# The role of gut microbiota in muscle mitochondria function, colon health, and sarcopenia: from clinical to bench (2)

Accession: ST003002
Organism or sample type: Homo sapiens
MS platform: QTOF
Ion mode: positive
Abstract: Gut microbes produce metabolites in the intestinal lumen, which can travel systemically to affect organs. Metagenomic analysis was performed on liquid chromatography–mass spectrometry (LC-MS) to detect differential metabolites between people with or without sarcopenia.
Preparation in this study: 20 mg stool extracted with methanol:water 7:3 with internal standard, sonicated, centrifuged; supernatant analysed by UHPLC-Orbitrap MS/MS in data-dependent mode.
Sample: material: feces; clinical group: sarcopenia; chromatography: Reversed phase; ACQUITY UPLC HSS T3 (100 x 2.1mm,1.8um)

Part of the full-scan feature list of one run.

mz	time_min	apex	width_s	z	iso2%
146.060	3.53	2.4e3	3	-	-
209.117	3.55	2.1e3	5	-	-
249.110	3.55	1.7e3	4	-	-
227.127	3.56	1.9e3	11	-	-
604.352	3.58	2.6e3	3	1	-
402.269	3.58	1.5e3	3	-	-
453.343	3.61	1.7e4	2	1	-
475.325	3.61	8.8e3	2	1	-
564.358	3.63	2.0e4	3	1	3
569.313	3.63	7.1e3	3	1	-
559.338	3.65	3.9e4	3	1	3
225.110	3.66	2.2e3	4	-	-
170.118	3.67	7.8e3	4	1	-
188.128	3.67	4.6e3	4	1	-
156.102	3.67	3.6e3	4	-	-
138.092	3.67	2.0e3	4	-	-
648.378	3.68	3.0e3	3	1	-
653.333	3.68	1.8e3	3	1	-
229.191	3.69	9.4e3	3	1	-
412.143	3.69	3.8e3	3	1	-
251.173	3.69	3.1e3	3	1	-
186.113	3.71	2.6e3	3	1	-
608.384	3.73	1.8e4	2	1	3
613.339	3.73	6.2e3	2	1	-
446.295	3.73	3.6e3	3	1	-
692.404	3.78	2.8e3	2	1	-
226.144	3.79	2.1e3	4	-	-
251.175	3.79	1.5e3	4	-	-
652.410	3.82	1.2e4	2	1	4
657.365	3.82	3.9e3	2	1	-
293.185	3.83	1.5e3	4	1	-
303.170	3.84	1.3e4	7	1	-
348.228	3.85	4.3e3	7	1	-
490.321	3.85	4.0e3	2	1	-
180.102	3.85	2.0e3	7	1	-
495.277	3.85	1.4e3	2	-	-
736.430	3.87	2.0e3	3	1	-
566.427	3.87	2.9e3	3	1	-
588.408	3.88	1.8e3	3	1	-
696.436	3.91	7.5e3	3	1	5
701.391	3.91	2.5e3	2	1	-
339.191	3.93	5.0e3	2	1	7
239.126	3.93	1.8e3	32	-	-
474.357	3.93	1.6e3	3	1	-
183.101	3.93	1.5e3	24	-	-
205.017	3.94	2.3e3	3	-	-
229.191	3.94	1.5e3	3	-	-
180.102	3.95	3.8e3	3	1	-
305.186	3.95	3.1e3	3	1	-
350.243	3.95	2.2e3	3	1	-
325.175	3.95	2.0e3	3	-	-
534.348	3.97	2.7e3	3	1	-
447.296	3.97	1.5e3	4	1	-
310.201	3.97	2.0e3	3	1	-
740.462	3.99	3.9e3	3	1	-
202.050	4.01	1.6e3	4	-	-
562.343	4.06	1.6e3	4	2	-
784.487	4.07	2.2e3	2	1	-
578.373	4.07	1.7e3	3	-	-
222.076	4.07	1.6e3	4	-	-
146.060	4.07	4.9e4	3	1	-
130.065	4.07	4.3e3	4	1	-
349.118	4.07	1.7e3	4	-	-
291.113	4.07	1.6e3	3	-	-
243.090	4.12	3.9e3	3	1	-
584.356	4.12	2.3e3	4	2	-
586.833	4.12	2.2e3	4	2	-
606.369	4.17	3.5e3	4	2	-
608.846	4.17	3.0e3	4	2	-
430.332	4.19	4.9e3	3	1	-
630.860	4.21	4.0e3	3	2	-
628.382	4.22	3.8e3	4	2	-
650.395	4.26	4.3e3	4	2	-
652.873	4.26	3.8e3	4	2	-
218.212	4.29	2.8e4	3	1	-
672.408	4.30	3.7e3	4	2	-
674.886	4.30	3.7e3	4	2	-
89.060	4.33	4.6e3	9	-	-
696.898	4.33	3.2e3	4	2	-
277.107	4.33	1.7e3	3	-	-
268.123	4.34	5.4e3	3	1	-
694.421	4.34	3.7e3	4	2	-
163.133	4.35	1.8e4	8	-	-
474.357	4.35	1.9e3	4	1	-
107.070	4.36	5.8e3	8	-	-
492.367	4.36	2.1e3	3	1	-
185.115	4.36	9.6e4	7	1	1
261.101	4.36	4.6e3	6	1	-
716.434	4.37	3.1e3	4	2	-
718.912	4.37	3.0e3	4	2	-
448.342	4.41	3.4e4	3	1	2
262.238	4.41	6.1e3	3	1	-
430.331	4.41	1.8e3	4	1	-
281.005	4.41	7.5e3	3	1	7
738.447	4.41	3.3e3	3	2	-
740.925	4.41	2.3e3	4	2	-
762.938	4.45	1.9e3	4	2	-
492.367	4.46	2.4e3	3	1	-
760.460	4.46	2.0e3	4	2	-
237.154	4.48	1.2e5	3	1	1
